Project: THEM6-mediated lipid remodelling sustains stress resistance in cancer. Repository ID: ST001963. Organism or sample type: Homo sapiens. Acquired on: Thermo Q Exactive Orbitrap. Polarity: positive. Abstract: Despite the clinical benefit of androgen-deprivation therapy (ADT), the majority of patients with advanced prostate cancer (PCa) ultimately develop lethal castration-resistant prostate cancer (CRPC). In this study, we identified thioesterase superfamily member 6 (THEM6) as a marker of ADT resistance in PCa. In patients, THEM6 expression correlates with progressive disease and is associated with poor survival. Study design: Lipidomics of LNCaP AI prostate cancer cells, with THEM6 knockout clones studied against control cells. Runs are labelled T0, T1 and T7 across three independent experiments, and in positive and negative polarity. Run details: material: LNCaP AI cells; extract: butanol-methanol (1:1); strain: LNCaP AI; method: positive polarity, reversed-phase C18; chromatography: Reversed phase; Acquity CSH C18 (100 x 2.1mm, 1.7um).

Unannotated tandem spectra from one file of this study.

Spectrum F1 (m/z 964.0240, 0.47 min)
intense, above 20% of base peak: 414.2704; 441.2689; 485.2954; 502.3188; 546.3501; 572.1395; 573.3489; 589.1404; 620.3904; 635.3882; 670.6917; 679.4078; 722.4561; 740.4675; 766.4761; 767.4703; 811.5004; 828.5175; 960.6135

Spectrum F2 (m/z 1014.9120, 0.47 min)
intense, above 20% of base peak: 415.2566; 441.2694; 458.2947; 459.2856; 485.2972; 502.3205; 529.3184; 573.3503; 608.3898; 609.7632; 617.3690; 810.5112; 872.5573; 923.6564; 987.6143; 1004.6335

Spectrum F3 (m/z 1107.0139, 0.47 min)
intense, above 20% of base peak: 415.2568; 441.2728; 458.2948; 459.2825; 485.3013; 502.3235; 503.3093; 511.3142; 529.3203; 540.1907; 552.7008; 568.8490; 573.3498; 617.3728; 661.4020; 678.4186; 679.4166; 854.5417; 855.5291; 898.5654; 914.0620; 916.5847; 942.5773; 987.3956; 1004.6208; 1075.6678; 1092.6716

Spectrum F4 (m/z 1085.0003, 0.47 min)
intense, above 20% of base peak: 414.2686; 415.2585; 441.2717; 445.4042; 458.2960; 485.2976; 502.3249; 529.3262; 573.3497; 590.3754; 617.3745; 661.4074; 740.4643; 858.0229; 930.5690; 942.5803; 1004.6171

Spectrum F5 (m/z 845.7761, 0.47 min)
intense, above 20% of base peak: 414.2740; 415.2522; 441.2712; 459.2783; 476.3068; 483.2788; 485.2968; 502.3245; 529.3229; 547.3383; 591.3609; 619.9630; 635.3895; 723.4401; 767.4787; 810.5148

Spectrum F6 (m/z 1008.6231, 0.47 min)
intense, above 20% of base peak: 414.2760; 441.2693; 458.2945; 459.2838; 529.3256; 547.3420; 588.8003; 591.3588; 648.7659; 652.4171; 661.4073; 679.4216; 722.4626; 810.5108; 1004.6093

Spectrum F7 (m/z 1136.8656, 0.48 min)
intense, above 20% of base peak: 441.2711; 459.2819; 485.2937; 500.9475; 502.3253; 503.3047; 509.5644; 520.3321; 546.3563; 573.3479; 617.3813; 635.3876; 679.4149; 751.9040; 766.4891; 767.4601; 828.5148; 872.5455; 876.5508; 881.5387; 916.5661; 960.5889; 1048.6611; 1074.6595; 1118.6956

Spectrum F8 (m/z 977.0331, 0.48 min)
intense, above 20% of base peak: 415.2568; 441.2692; 443.2822; 458.2964; 459.2829; 485.2970; 503.3129; 529.3284; 547.3318; 573.3494; 608.3843; 617.3842; 635.3908; 652.4081; 678.4264; 679.4174; 723.4668; 731.1686; 738.4539; 740.4639; 784.4913; 810.5005; 828.5226; 855.5274; 898.5555; 899.5474; 942.5916; 960.6042

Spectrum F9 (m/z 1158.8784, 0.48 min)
intense, above 20% of base peak: 414.2702; 415.2610; 441.2735; 502.3192; 527.1764; 529.3276; 546.3434; 547.3384; 573.3454; 617.3842; 667.6732; 750.4595; 828.5269; 853.0662; 854.5319; 855.5424; 898.5704; 1031.6265; 1136.6914

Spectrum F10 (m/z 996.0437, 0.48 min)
intense, above 20% of base peak: 408.4589; 415.2579; 437.2744; 459.2850; 485.2984; 503.3110; 529.3254; 547.3385; 634.4027; 635.3907; 722.4559; 723.4410; 767.4727; 811.4973; 830.0472; 898.5784; 899.5502; 942.5895; 986.6065; 987.6039

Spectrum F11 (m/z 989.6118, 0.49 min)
intense, above 20% of base peak: 414.2685; 415.2531; 441.2702; 459.2834; 485.2986; 502.3285; 503.3138; 573.3510; 590.3759; 634.4027; 679.4173; 810.5057; 811.5045; 854.5213; 872.5381; 898.5581; 899.5557; 916.5721; 942.5864; 943.5774; 948.5828; 986.6170

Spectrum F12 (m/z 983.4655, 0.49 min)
intense, above 20% of base peak: 414.2740; 415.2592; 425.9938; 441.2712; 459.2817; 485.2967; 503.3051; 529.3254; 546.3495; 547.3384; 581.5906; 590.3672; 615.3658; 650.3956; 678.4283; 679.4137; 740.4643; 767.4729; 811.5103; 828.5158; 854.5452; 855.7305; 872.5448; 899.5551; 916.5740; 960.5976

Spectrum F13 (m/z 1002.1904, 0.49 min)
intense, above 20% of base peak: 415.2551; 441.2698; 451.2166; 459.2772; 503.3081; 529.3234; 573.3472; 615.5845; 661.4018; 678.4271; 679.4215; 722.4614; 741.6853; 766.4800; 810.5179; 854.5471

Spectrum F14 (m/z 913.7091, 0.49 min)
intense, above 20% of base peak: 414.2701; 415.2538; 439.2544; 441.2702; 485.2957; 503.3105; 529.3242; 547.3365; 590.3711; 591.3639; 617.3822; 635.3920; 678.4240; 679.4086; 766.4803; 811.4849; 828.5195; 854.5362; 855.5311; 856.5326; 899.5465

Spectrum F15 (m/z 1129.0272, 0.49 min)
intense, above 20% of base peak: 415.2584; 441.2696; 468.5807; 485.2947; 503.3114; 529.5648; 532.2950; 564.3569; 590.3753; 591.3666; 617.3795; 641.6958; 661.4003; 678.4243

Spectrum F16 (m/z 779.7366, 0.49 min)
intense, above 20% of base peak: 404.0559; 415.2524; 458.2988; 459.2860; 485.3006; 503.3090; 547.3339; 635.3857; 679.4237; 722.4468

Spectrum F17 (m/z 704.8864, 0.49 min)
intense, above 20% of base peak: 415.2515; 441.2678; 459.2809; 485.2961; 503.3097; 529.3254; 591.3655; 635.3815; 679.4216

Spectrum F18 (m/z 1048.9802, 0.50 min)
intense, above 20% of base peak: 415.2593; 441.2717; 458.3002; 459.2875; 529.3181; 546.3518; 590.3788; 591.3629; 615.3643; 617.3769; 635.3852; 652.4044; 678.4245; 705.4301; 722.4606; 854.5379; 898.5574; 899.5624; 916.5683; 943.5741; 986.6172; 1004.6158; 1031.6348

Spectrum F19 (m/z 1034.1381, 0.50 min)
intense, above 20% of base peak: 415.2556; 441.2704; 459.2877; 485.2981; 502.3250; 503.3110; 529.3248; 547.3378; 573.3495; 590.3784; 617.3788; 722.4606; 723.4523; 740.4758; 898.5580; 899.5562; 942.5909; 943.5812; 958.5989; 960.6095; 987.6075; 1004.6227; 1030.6423; 1031.6459

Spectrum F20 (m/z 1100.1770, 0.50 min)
intense, above 20% of base peak: 441.2706; 459.2848; 485.2967; 529.3200; 573.3518; 581.5455; 617.3710; 650.8943; 661.3983; 678.4230; 749.4633; 767.4789; 810.5174; 828.5163; 838.5007; 855.5195; 872.5386; 898.5610; 959.5585; 960.6054; 987.6024; 1030.6403

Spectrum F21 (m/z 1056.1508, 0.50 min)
intense, above 20% of base peak: 440.2556; 441.2708; 443.2889; 458.2953; 459.2844; 476.3023; 485.2994; 502.3242; 503.3089; 529.3217; 547.3361; 573.3490; 679.4199; 854.5344; 855.5259; 943.5973; 986.6052; 987.6093; 1031.6342; 1049.6509

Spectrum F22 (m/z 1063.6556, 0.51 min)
intense, above 20% of base peak: 415.2551; 441.2680; 459.2846; 485.2976; 502.3267; 503.3131; 529.3238; 537.7342; 590.3747; 617.3749; 634.4014; 766.4796; 1048.6396

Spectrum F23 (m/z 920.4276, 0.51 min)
intense, above 20% of base peak: 414.2684; 438.2847; 441.2705; 442.2780; 458.2982; 459.2806; 485.2956; 503.3099; 529.3207; 590.3719; 591.3638; 608.3803; 724.4392; 738.4572; 916.5787

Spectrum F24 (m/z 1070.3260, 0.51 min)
intense, above 20% of base peak: 415.2611; 441.2713; 452.9359; 485.2937; 529.3220; 546.3491; 558.6060; 573.3481; 606.6030; 661.3990; 678.4238; 722.4532; 723.4388; 767.4647; 898.5674; 943.5984; 951.7768; 1004.6262

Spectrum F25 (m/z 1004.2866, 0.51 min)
intense, above 20% of base peak: 426.9107; 441.2718; 452.7868; 459.2878; 503.3114; 529.3239; 591.3642; 634.4057; 679.4200; 705.4302; 766.4850; 872.5525; 986.6222

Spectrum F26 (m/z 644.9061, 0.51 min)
intense, above 20% of base peak: 415.2544; 421.2473; 441.2745; 459.2810; 460.2829; 497.9544; 503.3110; 514.6686; 547.3372; 591.3542; 608.3891
moderate, 5-20%: 407.9186; 450.2657; 451.0362; 508.9340

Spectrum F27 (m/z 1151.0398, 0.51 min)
intense, above 20% of base peak: 415.2551; 423.2963; 441.2675; 458.2968; 583.8085; 605.9764

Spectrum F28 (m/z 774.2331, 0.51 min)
intense, above 20% of base peak: 415.2523; 485.2944; 503.3057; 539.3844; 540.6832; 564.3611; 626.1133; 696.4423

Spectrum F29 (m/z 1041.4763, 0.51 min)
intense, above 20% of base peak: 414.2669; 421.2429; 441.2699; 459.2816; 485.2986; 529.3264; 591.3701; 617.3743; 766.4699; 810.5174; 811.4979; 872.5465; 873.5275; 899.5711; 942.5894; 960.5865; 1039.8907

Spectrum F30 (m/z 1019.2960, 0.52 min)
intense, above 20% of base peak: 414.2713; 439.2510; 441.2711; 502.3235; 529.3255; 547.3455; 561.8102; 679.4232; 828.5191; 854.5333; 899.5677

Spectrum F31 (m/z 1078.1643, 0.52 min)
intense, above 20% of base peak: 415.2552; 441.2714; 485.2969; 529.3218; 547.3388; 590.3726; 696.4413; 766.4832; 767.4692; 855.5511; 877.3622; 898.5701; 899.5333; 943.5913; 960.5865; 1030.6486; 1074.6624

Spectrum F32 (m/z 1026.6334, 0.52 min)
intense, above 20% of base peak: 414.2672; 415.2533; 441.2701; 479.9136; 485.2975; 502.3221; 529.3241; 573.3502; 617.3718; 639.1800; 661.4023; 678.4353; 748.4792; 797.1005; 828.5223; 854.5394; 943.5710; 986.6109; 1004.6260

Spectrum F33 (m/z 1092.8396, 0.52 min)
intense, above 20% of base peak: 415.2591; 419.4900; 441.2701; 457.7985; 502.3253; 546.3500; 547.3453; 562.1104; 563.2008; 763.8377; 767.4542; 960.6077; 1075.6676

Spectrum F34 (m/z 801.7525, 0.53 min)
intense, above 20% of base peak: 414.2612; 530.0810

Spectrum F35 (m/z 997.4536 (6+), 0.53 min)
intense, above 20% of base peak: 707.5118; 830.8896; 1030.6387; 1490.9926; 1873.0686; 2533.1467

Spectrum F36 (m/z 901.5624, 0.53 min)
intense, above 20% of base peak: 405.5715; 414.2758; 415.2584; 441.2705; 449.5300; 459.2862; 503.3077; 547.3364; 564.3629; 617.3795; 635.3895; 715.9554; 754.8086; 784.5169

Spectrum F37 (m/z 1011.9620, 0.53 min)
intense, above 20% of base peak: 405.0113; 441.2712; 484.9734; 485.2962; 635.3932; 809.0115
moderate, 5-20%: 529.4622; 652.4086; 679.4250; 746.7513; 987.6301

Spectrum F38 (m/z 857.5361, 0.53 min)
intense, above 20% of base peak: 414.2769; 502.3215; 503.3086; 529.3235; 540.1991; 591.3610; 679.4261; 768.4763

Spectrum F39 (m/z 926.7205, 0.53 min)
intense, above 20% of base peak: 431.0347; 441.2715; 442.1487

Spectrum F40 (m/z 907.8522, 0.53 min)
intense, above 20% of base peak: 415.2541; 441.2654; 485.2905; 590.3697; 722.4540; 734.8201; 899.5547
